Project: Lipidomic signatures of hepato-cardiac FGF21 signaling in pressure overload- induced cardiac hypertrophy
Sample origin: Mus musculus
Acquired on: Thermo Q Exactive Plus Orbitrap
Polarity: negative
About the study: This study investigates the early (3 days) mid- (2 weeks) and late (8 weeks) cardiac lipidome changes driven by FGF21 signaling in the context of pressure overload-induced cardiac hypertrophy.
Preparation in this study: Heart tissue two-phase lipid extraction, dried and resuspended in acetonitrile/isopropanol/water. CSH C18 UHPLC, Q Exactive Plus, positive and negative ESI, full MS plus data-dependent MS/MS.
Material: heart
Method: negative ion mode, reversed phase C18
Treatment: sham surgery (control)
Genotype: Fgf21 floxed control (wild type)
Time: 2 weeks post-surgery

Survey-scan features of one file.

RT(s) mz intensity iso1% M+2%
11 222.8839 7.9e4 - -
30 215.8453 2.1e5 - -
31 277.8748 2.7e5 - -
31 221.8292 1.3e5 - -
33 208.9839 1.3e5 - -
33 403.0022 8.7e4 - -
33 349.0136 6.9e4 - -
35 160.9728 3.2e5 - -
35 387.0082 2.8e5 - -
35 515.0178 2.6e5 - -
35 159.0649 1.8e5 - -
35 221.0251 1.5e5 - -
35 185.0809 1.5e5 - -
35 417.0182 1.4e5 - -
35 181.0859 8.8e4 - -
35 215.0918 8.1e4 - -
35 161.0443 7.5e4 - -
35 231.0092 7.4e4 - -
37 187.0965 3.0e5 - -
37 244.9638 2.8e5 - -
37 178.9767 2.5e5 - -
37 171.0651 2.2e5 - -
37 231.9313 1.5e5 - -
37 175.9676 1.4e5 - -
37 307.9017 1.3e5 - -
37 454.9274 1.3e5 - -
37 262.9098 1.2e5 - -
37 201.1124 1.2e5 - -
37 242.1760 1.1e5 - -
37 259.9099 1.0e5 - -
37 162.9791 9.2e4 - -
37 229.9520 8.7e4 - -
37 211.0969 8.4e4 - -
37 275.9638 7.4e4 - -
37 246.9601 7.4e4 - -
37 187.9408 7.2e4 - -
37 256.9110 6.7e4 - -
39 159.8926 2.9e5 - -
39 290.9502 1.2e5 - -
39 201.9566 9.9e4 - -
39 243.9059 8.4e4 - -
39 273.9557 7.5e4 - -
39 200.9392 7.4e4 - -
39 216.8532 6.6e4 - -
40 173.9250 3.1e5 - -
40 160.8914 2.9e5 - -
40 156.8937 2.4e5 - -
40 297.8785 2.4e5 15 -
40 306.9098 2.2e5 - -
40 164.8943 1.9e5 - -
40 500.9205 1.7e5 42 54
40 161.8928 1.7e5 - -
40 204.9396 1.7e5 - -
40 158.8920 1.6e5 - -
40 202.9388 1.4e5 - -
40 263.9174 1.2e5 - -
40 188.8867 8.4e4 - -
40 203.9401 6.7e4 - -
40 227.1284 6.4e4 - -
41 190.8874 1.4e5 - -
41 201.9399 1.2e5 - -
41 198.9410 1.1e5 - -
41 216.8455 1.0e5 - -
41 187.8878 7.6e4 - -
41 209.1539 7.3e4 - -
42 229.8612 1.7e5 - -
42 253.1445 9.9e4 - -
42 193.0861 6.5e4 - -
43 223.1698 1.4e5 - -
43 267.1966 7.7e4 - -
43 214.0504 6.6e4 - -
43 309.1712 2.6e5 15 -
43 241.1807 9.8e4 - -
43 202.8583 8.8e4 - -
43 173.1172 8.3e4 - -
43 420.8902 8.3e4 - -
44 220.1464 2.5e5 14 -
44 265.1481 2.2e5 13 -
44 241.1443 2.0e5 - -
44 407.1567 1.6e5 - -
44 456.2974 1.1e5 43 -
44 376.0991 7.4e4 - -
45 195.1382 2.8e5 - -
45 297.8785 2.1e5 - -
45 220.8868 1.1e5 - -
45 482.3128 9.8e4 39 -
45 199.1696 8.5e4 - -
45 249.1860 8.4e4 - -
45 422.8865 7.1e4 - -
45 421.1560 6.7e4 - -
45 295.1553 6.7e4 - -
46 299.8759 1.3e5 - -
46 199.8638 1.0e5 - -
46 239.0671 1.0e5 - -
46 432.2973 8.4e4 - -
47 163.8962 7.9e4 - -
47 311.1640 2.1e5 18 29
47 293.2126 9.0e4 - -
48 256.9065 3.3e5 - -
48 200.8508 2.0e5 - -
48 219.8323 2.0e5 - -
48 225.1856 1.8e5 - -
48 194.0814 1.8e5 - -
48 260.8991 1.5e5 - -
48 243.1964 1.5e5 - -
48 234.8196 1.2e5 - -
48 313.2390 7.5e4 - -
48 314.8693 6.7e4 - -
48 183.8550 6.7e4 - -
50 269.2126 1.7e5 - -
50 388.1562 9.0e4 - -
50 300.7845 7.7e4 - -
50 394.2969 7.3e4 - -
50 417.8766 7.2e4 - -
50 299.7767 6.9e4 - -
50 277.8749 1.4e5 25 -
50 161.9124 1.4e5 - -
50 458.3132 1.2e5 36 -
50 208.0972 9.8e4 - -
50 197.8558 8.7e4 - -
50 157.8998 8.3e4 - -
51 447.1619 1.2e5 - -
51 239.1651 9.7e4 - -
52 401.8813 2.0e5 32 -
52 440.3025 2.0e5 27 -
52 498.2634 1.0e5 - -
52 507.2732 7.1e4 - -
52 221.8293 6.5e4 - -
52 562.3159 2.6e5 34 -
52 293.1799 8.1e4 - -
53 421.8860 1.2e5 - -
53 295.2216 7.6e4 - -
53 386.2379 7.2e4 - -
54 726.3117 1.6e5 67 -
54 483.3122 7.9e4 - -
55 277.2175 1.3e5 - -
55 761.2605 9.8e4 - -
55 466.3179 8.9e4 - -
55 233.1544 2.3e5 - -
55 297.8787 1.9e5 - -
55 760.2625 9.2e4 - -
56 552.3105 1.5e5 32 -
56 324.8981 1.5e5 - -
56 256.9553 8.4e4 - -
56 638.2595 7.0e4 - -
57 512.3000 1.8e5 - -
57 416.3024 1.4e5 - -
57 640.3264 1.1e5 - -
57 212.9973 8.1e4 - -
57 307.0025 7.9e4 - -
58 227.2012 3.1e5 - -
58 427.0214 7.5e4 - -
58 208.9836 7.4e4 - -
59 673.2081 1.0e5 - -
59 504.3007 8.4e4 - -
59 229.0090 8.1e4 - -
59 403.0216 7.2e4 - -
60 615.3505 1.6e5 25 -
60 341.0044 1.3e5 - -
60 307.1954 9.9e4 - -
60 442.3181 1.8e5 - -
60 212.9973 1.0e5 - -
60 650.2832 1.0e5 - -
60 199.0015 7.6e4 - -
61 253.2174 2.6e5 18 -
61 556.3264 1.1e5 - -
61 186.9978 8.0e4 - -
61 492.3338 7.9e4 - -
61 241.1808 6.9e4 - -
61 349.0136 6.7e4 - -
62 713.2601 2.0e5 - -
62 632.3193 7.8e4 - -
62 554.3023 7.5e4 - -
62 678.3105 2.2e5 46 -
62 712.2624 1.7e5 - -
62 1083.6647 1.4e5 51 -
62 528.2735 9.7e4 - -
62 230.9881 8.5e4 - -
62 301.9559 7.5e4 - -
62 431.0162 6.9e4 - -
63 332.8274 1.4e5 - -
63 188.0919 9.6e4 - -
63 325.2391 9.0e4 - -
63 488.3050 8.8e4 - -
63 515.0151 7.1e4 - -
63 331.8294 6.6e4 - -
63 435.0278 6.4e4 - -
64 526.3156 3.0e5 - -
64 303.2335 1.1e5 - -
64 359.8462 1.0e5 - -
64 424.3442 9.0e4 - -
64 224.9951 7.0e4 - -
64 231.0083 6.9e4 - -
64 526.2947 2.1e5 34 -
64 514.3204 9.5e4 - -
64 714.2605 6.9e4 - -
64 611.0345 6.8e4 - -
65 554.2897 6.7e4 - -
65 358.8485 6.4e4 - -
66 250.1449 1.4e5 - -
